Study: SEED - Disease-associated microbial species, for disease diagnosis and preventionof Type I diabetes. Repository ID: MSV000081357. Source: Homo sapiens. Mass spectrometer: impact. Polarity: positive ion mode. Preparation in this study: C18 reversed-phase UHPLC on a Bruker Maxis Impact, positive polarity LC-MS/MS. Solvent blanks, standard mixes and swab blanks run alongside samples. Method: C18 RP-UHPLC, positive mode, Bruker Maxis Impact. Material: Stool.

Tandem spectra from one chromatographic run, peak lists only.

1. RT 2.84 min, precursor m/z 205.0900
Mid, 5-25%: 98.976	126.042	143.002	148.056	149.096	161.010	183.076	189.042	205.091. High, 25-60%: 119.001	137.012	139.050	145.017	161.065	174.985. Top, 60-100%: 100.991	163.027	181.037.

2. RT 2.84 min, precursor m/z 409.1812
Low, 0-5%: 167.072	233.069	249.110	251.081	350.185	391.194. Mid, 5-25%: 349.183	409.185. Top, 60-100%: 407.188.

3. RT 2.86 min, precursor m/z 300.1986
Mid, 5-25%: 81.070	102.091	125.060	159.090	181.051	231.055	233.165	245.151	298.176. High, 25-60%: 99.043	123.116	143.093	159.064	263.176	281.185. Top, 60-100%: 145.048	202.107	216.122.

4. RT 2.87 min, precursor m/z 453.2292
Low, 0-5%: 149.058	151.039	165.055	179.070	181.047	225.110	251.126	259.086	265.141	267.155	389.216	391.192	435.129	437.224. Mid, 5-25%: 436.222. High, 25-60%: 451.214. Top, 60-100%: 435.218	453.230.

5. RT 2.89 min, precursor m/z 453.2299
Low, 0-5%: 123.044	181.049	195.064	225.109	239.124	267.158	281.135	283.153	389.212	437.228	450.226. Mid, 5-25%: 149.059	251.125	391.190	436.223. Top, 60-100%: 435.219	451.215	453.229.

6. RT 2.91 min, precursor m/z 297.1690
Low, 0-5%: 205.168. Mid, 5-25%: 105.033	149.063	179.001	179.116	181.048	197.010	215.022	222.078	233.164	234.165	251.173	262.160	295.072	295.152. High, 25-60%: 261.158	279.168. Top, 60-100%: 297.168.

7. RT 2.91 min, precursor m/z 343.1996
Mid, 5-25%: 99.044	123.116	137.059	164.077	201.045	203.110	231.055	255.171	281.105	299.123	323.197	341.153. High, 25-60%: 145.049	163.075	181.048	341.198. Top, 60-100%: 105.033	202.106.

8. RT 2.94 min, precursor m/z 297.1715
Mid, 5-25%: 102.090	123.117	137.060	202.105	205.171	215.021	219.148	295.070	295.151. High, 25-60%: 191.153	213.043	233.164	237.159	249.063. Top, 60-100%: 231.054	261.158	279.171	297.171.

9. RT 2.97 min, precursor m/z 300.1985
Mid, 5-25%: 81.070	84.080	99.043	115.039	128.106	159.065	193.038	193.138	195.032	250.066. High, 25-60%: 123.116	145.048	213.043	216.123. Top, 60-100%: 102.091	202.107	231.053	249.064.

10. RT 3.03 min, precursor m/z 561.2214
Mid, 5-25%: 213.043	217.086	251.125	267.159	277.106	283.151	307.114	323.144	325.159	338.107	365.134	388.134	401.148. High, 25-60%: 167.070	231.053	387.131. Top, 60-100%: 249.065	337.104.

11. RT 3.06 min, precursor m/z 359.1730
Low, 0-5%: 197.047	200.066	203.060	211.077	237.089	253.097	357.202	359.170. Mid, 5-25%: 105.033	163.075	181.052	215.059	218.078	233.070	236.089. High, 25-60%: 199.063. Top, 60-100%: 217.074	235.085.

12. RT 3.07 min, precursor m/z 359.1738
Low, 0-5%: 164.080	197.048	203.059	219.075	237.087	253.096	357.182	359.173. Mid, 5-25%: 105.032	163.075	181.053	215.059	218.078	233.069	236.090. High, 25-60%: 199.064. Top, 60-100%: 217.074	235.085.

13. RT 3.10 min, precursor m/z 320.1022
Mid, 5-25%: 181.084	204.082	231.100	248.112	293.119	305.113. High, 25-60%: 116.984	134.996	158.997	159.081	177.006	187.074	189.091	219.101	301.154. Top, 60-100%: 98.974	167.071	249.114.

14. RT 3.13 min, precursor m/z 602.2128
Low, 0-5%: 167.070	187.075	219.101	221.116	233.117	237.112	251.124	267.122	291.121	320.102	477.144	495.153	496.157	521.187	521.689	602.213. Mid, 5-25%: 250.115. Top, 60-100%: 249.112.

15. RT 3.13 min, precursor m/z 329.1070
Mid, 5-25%: 105.033	107.049	177.007	181.050	181.085	189.091	231.100. High, 25-60%: 116.985	134.997	158.996	159.080	187.074	219.101	249.111	313.154. Top, 60-100%: 98.975	149.060	167.070.

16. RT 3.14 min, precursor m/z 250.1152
Mid, 5-25%: 161.060	161.096. High, 25-60%: 115.053	128.061	131.085	141.069	142.077	144.056	145.063	157.065	158.071	170.073	187.074	189.053	203.070	204.078. Top, 60-100%: 129.069	159.080.

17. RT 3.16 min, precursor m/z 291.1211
Mid, 5-25%: 84.960	139.052	160.989	161.063	163.030	179.002	191.154	207.052	225.082	233.071	247.100	248.109	251.083	261.100	277.190. High, 25-60%: 197.013	215.022. Top, 60-100%: 291.122.

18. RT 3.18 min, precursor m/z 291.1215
Mid, 5-25%: 91.053	109.101	149.021	155.106	181.050	189.043	191.154	202.107	233.073	243.046	243.089	261.098	264.087	277.190. High, 25-60%: 179.000	197.012	215.023. Top, 60-100%: 291.120.

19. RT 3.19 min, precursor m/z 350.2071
Mid, 5-25%: 81.070	99.044	102.092	123.116	137.058	143.096	151.038	153.055	159.066	203.111	228.123	229.038	250.153	324.220	329.074. High, 25-60%: 145.049	216.123. Top, 60-100%: 202.107.

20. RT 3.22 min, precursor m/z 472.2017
Low, 0-5%: 157.074	181.049	225.103	233.076	265.105	267.150	337.106	391.234	408.240	409.240	426.196	456.190. Mid, 5-25%: 158.084	171.092	390.228	455.194. High, 25-60%: 454.190. Top, 60-100%: 472.202.

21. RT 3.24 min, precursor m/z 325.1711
Mid, 5-25%: 83.085	98.977	135.041	167.070	181.053	263.161	305.188	307.152	307.203. High, 25-60%: 126.091	137.059	164.071	165.055	182.081	305.137	323.192. Top, 60-100%: 136.076	323.146.

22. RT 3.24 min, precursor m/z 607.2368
Low, 0-5%: 89.060	111.044	133.085	155.070	167.070	168.074	177.112	240.083	273.094	291.121	293.136	307.152	312.105	337.106	365.135	587.329	604.227. Top, 60-100%: 607.237.

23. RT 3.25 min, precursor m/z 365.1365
Mid, 5-25%: 176.069	207.062	217.058	249.108	295.141	313.155	323.116	327.169	346.186	347.197	349.159	349.197	351.226	363.179. High, 25-60%: 181.049	345.179. Top, 60-100%: 167.070	365.138.

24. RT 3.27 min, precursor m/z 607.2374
Low, 0-5%: 87.043	99.044	111.044	167.070	177.112	181.049	291.120	293.136	307.153	337.106	351.177	365.137	605.227. Mid, 5-25%: 89.059	133.086	155.071	587.329. Top, 60-100%: 607.237.

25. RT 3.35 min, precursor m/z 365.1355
Mid, 5-25%: 151.041	211.077	215.023	235.091	345.178	346.179	347.106. High, 25-60%: 107.052	135.079	151.069	181.049	267.049	295.079	349.170	349.204. Top, 60-100%: 137.060	167.070	363.192.

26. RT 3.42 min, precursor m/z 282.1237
Mid, 5-25%: 83.086	107.085	137.060	153.023	171.033	171.102	189.044	189.113	207.053	209.049	245.139	246.073. High, 25-60%: 97.101	125.096	227.059	227.128	263.080. Top, 60-100%: 245.070.

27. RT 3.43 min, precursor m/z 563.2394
Low, 0-5%: 227.059	246.074	247.095	264.084	267.158	281.090	285.133	303.099	305.138	321.112	337.110. Mid, 5-25%: 245.070	302.100	320.111	563.239. High, 25-60%: 263.081	301.097. Top, 60-100%: 319.107.

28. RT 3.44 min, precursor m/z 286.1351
Mid, 5-25%: 82.065	97.064	101.061	111.080	127.074	189.039	205.120	213.071	239.088	249.091	251.129. High, 25-60%: 128.070	209.117	231.081	245.071	286.136. Top, 60-100%: 125.059	257.097.

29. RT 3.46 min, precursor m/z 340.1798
Mid, 5-25%: 133.086	337.170. High, 25-60%: 89.060	105.034	163.076	167.070	181.046	207.055	233.071	240.082	251.080	277.096	315.661	338.111	338.172	340.180. Top, 60-100%: 164.071	337.672.

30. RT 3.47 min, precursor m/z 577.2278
Low, 0-5%: 167.070	168.073	261.112	263.127	265.141	267.158	291.121	292.125	308.156	309.165	338.109	351.176	365.136	445.186	479.158. Mid, 5-25%: 307.152	337.106. Top, 60-100%: 577.227.

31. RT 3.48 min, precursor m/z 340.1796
Mid, 5-25%: 124.077	125.095	137.081	149.097	182.084	224.128	267.156	338.109	338.195. High, 25-60%: 105.033	136.077	163.076	165.074	181.049	245.070	263.081	338.165. Top, 60-100%: 164.070.

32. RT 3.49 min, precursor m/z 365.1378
Mid, 5-25%: 105.034	149.058	163.077	227.060	242.143	317.190	329.151	346.184	349.171	351.219	363.142. High, 25-60%: 211.094	245.070	263.080	345.182	349.198. Top, 60-100%: 363.191	365.143.

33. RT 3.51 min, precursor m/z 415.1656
Low, 0-5%: 153.022	171.033	201.044	207.054	228.063	247.072	265.083	413.179	413.264. Mid, 5-25%: 189.044	209.049	246.074	264.084	281.092	415.167. High, 25-60%: 227.060. Top, 60-100%: 245.070	263.081.

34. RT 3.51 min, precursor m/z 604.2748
Low, 0-5%: 246.074	265.083	281.092	417.170	419.159	433.176. Mid, 5-25%: 227.060	264.085	416.169. High, 25-60%: 245.070	263.081. Top, 60-100%: 415.166.

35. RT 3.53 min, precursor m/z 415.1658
Low, 0-5%: 153.022	171.033	189.044	207.055	228.063	247.072	265.084	413.265. Mid, 5-25%: 209.049	246.074	264.085	281.092	415.167. High, 25-60%: 227.060. Top, 60-100%: 245.070	263.081.

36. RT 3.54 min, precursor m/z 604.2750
Low, 0-5%: 246.074	265.084	281.092	417.171	419.159	433.176. Mid, 5-25%: 227.060	264.085	416.169. High, 25-60%: 245.071	263.081. Top, 60-100%: 415.166.

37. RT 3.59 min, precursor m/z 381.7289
Mid, 5-25%: 163.028	181.046	196.085	218.101	233.072	240.114	259.140	321.121	379.173	379.215. High, 25-60%: 177.113	207.054	251.081	277.098	359.185. Top, 60-100%: 89.060	133.086	258.137.

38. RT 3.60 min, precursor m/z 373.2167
Mid, 5-25%: 73.029	102.069	109.102	123.082	135.117	137.097	170.060	193.068	193.158	249.100	359.196	371.165	371.202. High, 25-60%: 177.113	211.170	373.217. Top, 60-100%: 89.060	133.087.

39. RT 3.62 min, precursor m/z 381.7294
Mid, 5-25%: 89.059	133.085	156.139	181.050	211.147	219.151	259.138	363.177	364.248	365.194	379.267	380.179	380.213. High, 25-60%: 183.150	237.162	379.179	379.212. Top, 60-100%: 258.137.

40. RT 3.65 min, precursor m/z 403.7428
Mid, 5-25%: 73.029	124.081	134.090	144.078	207.054	218.100	221.139	233.071	240.114	277.095	321.123	381.700. High, 25-60%: 177.113	225.148	251.079	381.196. Top, 60-100%: 89.060	133.087.

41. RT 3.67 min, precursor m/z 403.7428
Mid, 5-25%: 102.068	181.041	225.146	230.072	251.081	277.097	371.086	401.208. High, 25-60%: 149.061	177.111	197.013	215.024	267.053	285.067. Top, 60-100%: 89.060	105.034	133.087	233.077.

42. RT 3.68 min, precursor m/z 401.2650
Mid, 5-25%: 83.086	163.028	179.002	192.093	201.098	206.081	230.073	233.076	399.313. High, 25-60%: 126.092	149.061	197.014	215.023	238.040	267.056	285.068. Top, 60-100%: 105.034	256.051.

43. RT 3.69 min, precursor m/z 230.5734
Low, 0-5%: 100.991	117.002	145.018	163.029	180.006	181.039	198.017. Mid, 5-25%: 77.039	95.050	106.038	150.064	160.992	216.027. High, 25-60%: 149.061	179.003	197.014. Top, 60-100%: 105.034	215.024.

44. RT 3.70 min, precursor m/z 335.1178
Low, 0-5%: 233.034	286.070. Mid, 5-25%: 106.037	145.018	149.061	160.992	163.029	179.003	181.039	207.056	225.066	249.045. High, 25-60%: 197.014	267.056	285.067. Top, 60-100%: 105.034	215.024	230.072.

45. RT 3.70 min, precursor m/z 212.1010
Mid, 5-25%: 77.039	95.049	106.037	150.064. High, 25-60%: 149.061. Top, 60-100%: 105.034.

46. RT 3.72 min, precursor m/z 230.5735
Low, 0-5%: 117.002	119.002	145.019	163.029	180.006	181.039	198.017. Mid, 5-25%: 77.039	95.049	106.038	150.064	160.992	216.028. High, 25-60%: 149.061	179.003	197.014. Top, 60-100%: 105.034	215.024.

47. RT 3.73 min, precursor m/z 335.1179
Mid, 5-25%: 106.037	145.018	149.061	160.992	163.029	181.039	207.055	216.028	225.066	249.045	286.071. High, 25-60%: 179.003	197.014	267.056	285.067. Top, 60-100%: 105.034	215.024	230.072.

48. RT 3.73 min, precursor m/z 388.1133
Mid, 5-25%: 149.061	153.055	154.065	160.993	163.029	179.003	182.053	185.082	230.076	249.048	260.146	267.056	282.086. High, 25-60%: 105.034	197.013	215.024	285.068. Top, 60-100%: 181.051.

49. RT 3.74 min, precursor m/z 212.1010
Low, 0-5%: 96.053. Mid, 5-25%: 77.039	95.049	106.038	150.064. High, 25-60%: 149.061. Top, 60-100%: 105.034.

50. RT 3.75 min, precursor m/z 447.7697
Mid, 5-25%: 102.068	124.080	144.079	166.091	181.051	221.138	231.093	275.081	277.099	303.135	425.224. High, 25-60%: 149.061	177.113	234.083	235.085. Top, 60-100%: 89.060	133.086	233.079.

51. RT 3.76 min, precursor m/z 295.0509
Mid, 5-25%: 105.033	105.070	133.102	151.042	159.080	160.992	181.052	211.073	216.028	229.076	237.093	247.087	285.068	293.173. High, 25-60%: 124.075	179.003. Top, 60-100%: 197.013	215.023.

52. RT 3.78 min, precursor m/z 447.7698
Mid, 5-25%: 123.081	144.079	151.039	180.103	234.081	247.086	277.099	289.108	303.114	446.228	446.255. High, 25-60%: 177.112	233.079	259.119	301.094	445.241. Top, 60-100%: 89.060	133.087.

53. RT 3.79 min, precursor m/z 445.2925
Low, 0-5%: 151.038	239.095	273.104	442.262	443.270. Mid, 5-25%: 89.060	133.087	234.084	247.088	259.117	263.082	283.087	302.104	317.187	319.109	443.227. High, 25-60%: 301.098. Top, 60-100%: 233.080.

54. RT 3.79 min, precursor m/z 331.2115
Low, 0-5%: 137.061	145.101	149.095	181.050	191.034	215.025	229.076	257.107	312.256	319.106. Mid, 5-25%: 133.067	150.062	247.088	301.099	329.195. High, 25-60%: 105.034. Top, 60-100%: 149.061	331.211.

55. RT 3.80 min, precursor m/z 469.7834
Mid, 5-25%: 102.068	134.091	144.078	166.092	221.140	233.077	261.110	267.157	285.162	301.097	343.169	345.180	468.260. High, 25-60%: 89.060	133.087	177.113	467.264. Top, 60-100%: 344.176.

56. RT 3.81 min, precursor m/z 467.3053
Mid, 5-25%: 89.060	110.070	124.081	144.079	166.091	177.113	233.075	261.107	277.097	285.160	301.100	343.167	345.181	346.179	447.102. High, 25-60%: 133.086	465.249. Top, 60-100%: 344.176.

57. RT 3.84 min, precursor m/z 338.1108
Mid, 5-25%: 160.993	170.080	177.138	179.001	197.012	209.073	223.145	235.099	285.064	318.210	335.185. High, 25-60%: 215.025	221.081	257.131	258.134	321.220	338.111. Top, 60-100%: 336.189.

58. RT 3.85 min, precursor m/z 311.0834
Low, 0-5%: 109.048	110.061	125.059	127.051	141.054	157.015	230.082. Mid, 5-25%: 92.050	154.062	155.070	157.080	173.059	218.025	245.106	311.084. High, 25-60%: 108.045	156.013. Top, 60-100%: 156.078.

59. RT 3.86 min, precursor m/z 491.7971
Mid, 5-25%: 137.062	151.040	161.062	166.088	180.103	196.134	221.141	233.080	265.147	267.161	303.140	469.251	490.281. High, 25-60%: 144.078	177.114	489.272. Top, 60-100%: 89.060	133.087.

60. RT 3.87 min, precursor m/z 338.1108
Mid, 5-25%: 105.033	160.992	179.004	191.153	217.073	230.139	237.163	257.133	258.134	285.067	286.127	293.156	338.108. High, 25-60%: 197.015	215.025	293.226	335.187. Top, 60-100%: 336.190.

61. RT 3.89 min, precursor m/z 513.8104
Mid, 5-25%: 107.086	109.102	135.081	144.078	145.050	175.149	221.140	233.079	512.260. High, 25-60%: 89.060	127.040	135.118	137.097	177.113	193.159	211.170. Top, 60-100%: 133.088	191.144.

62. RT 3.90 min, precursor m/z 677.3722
Low, 0-5%: 305.161	366.142. Mid, 5-25%: 89.060	133.086	335.186	337.108	349.186	351.218	365.141	367.212	393.214	437.238	481.266	675.368	675.867. High, 25-60%: 674.363	674.864. Top, 60-100%: 677.372.

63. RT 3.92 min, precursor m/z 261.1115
Mid, 5-25%: 95.088	105.034	105.070	111.079	145.104	149.060	151.113	197.012	199.064	207.052	209.070	217.079	217.104	218.144	225.149	247.140	261.112. Top, 60-100%: 246.138.

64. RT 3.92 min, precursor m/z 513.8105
Mid, 5-25%: 127.040	137.098	151.148	180.102	233.083	306.140	389.246	511.252	511.312	512.278. High, 25-60%: 89.060	109.102	133.086	135.118	175.151	193.159	211.171. Top, 60-100%: 305.139.

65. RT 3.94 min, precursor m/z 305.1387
Low, 0-5%: 203.060	217.097	260.094	287.212	303.119. Mid, 5-25%: 107.050	133.065	137.062	147.085	180.103	215.024	241.079	259.089	277.098	287.181	288.201	303.170. Top, 60-100%: 305.138.

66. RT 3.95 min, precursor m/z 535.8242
Mid, 5-25%: 124.080	144.078	166.092	181.051	221.139	233.081	267.157	305.138	323.149	347.170. High, 25-60%: 180.103	277.098	533.293	534.304. Top, 60-100%: 89.060	133.087	177.113	337.108.

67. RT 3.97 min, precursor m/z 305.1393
Low, 0-5%: 81.071	123.083	185.051	186.057	197.013	203.063	243.098	261.105	288.198. Mid, 5-25%: 105.035	180.103	215.025	241.078	259.087	277.099	287.177	290.215. Top, 60-100%: 305.139.

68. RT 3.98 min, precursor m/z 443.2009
Low, 0-5%: 223.068	234.081	242.081	243.094	247.088	441.294. Mid, 5-25%: 233.080	237.112	241.077	260.091	261.103	278.102	295.109	441.218	441.246	443.202. Top, 60-100%: 259.088	277.099.

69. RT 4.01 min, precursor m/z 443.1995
Mid, 5-25%: 125.097	142.125	180.104	184.133	189.111	237.111	243.093	245.108	247.090	259.089	277.099	440.241	441.177	441.294. High, 25-60%: 261.105	441.213	441.248. Top, 60-100%: 233.080.

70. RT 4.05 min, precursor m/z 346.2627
High, 25-60%: 93.071	95.086	97.102	99.082	140.144	189.114	211.135	214.147	232.157. Top, 60-100%: 60.046	109.102	125.097	142.125	155.108	160.135	173.118	196.134	346.264.

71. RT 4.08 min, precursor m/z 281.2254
Low, 0-5%: 109.077	151.124	153.135	166.147	179.157	236.223	265.221. Mid, 5-25%: 152.132	165.141	235.220	264.218. Top, 60-100%: 263.215	281.226.

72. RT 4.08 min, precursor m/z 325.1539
Mid, 5-25%: 110.061	124.078	125.084	126.091	131.087	145.101	157.079	181.047	237.160	249.150	288.197	289.228	305.175	305.230	307.190. High, 25-60%: 306.211	307.242. Top, 60-100%: 323.187.

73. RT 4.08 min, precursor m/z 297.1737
Mid, 5-25%: 83.086	110.062	124.076	126.093	136.078	179.005	197.015	212.131	215.026	269.130	270.138	271.145	283.147	286.167. High, 25-60%: 164.073	211.125	225.142. Top, 60-100%: 285.164.

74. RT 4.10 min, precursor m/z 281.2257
Low, 0-5%: 109.077	151.124	153.136	166.147	179.155	236.223	265.221. Mid, 5-25%: 152.132	165.140	235.220	264.218. Top, 60-100%: 263.215	281.226.
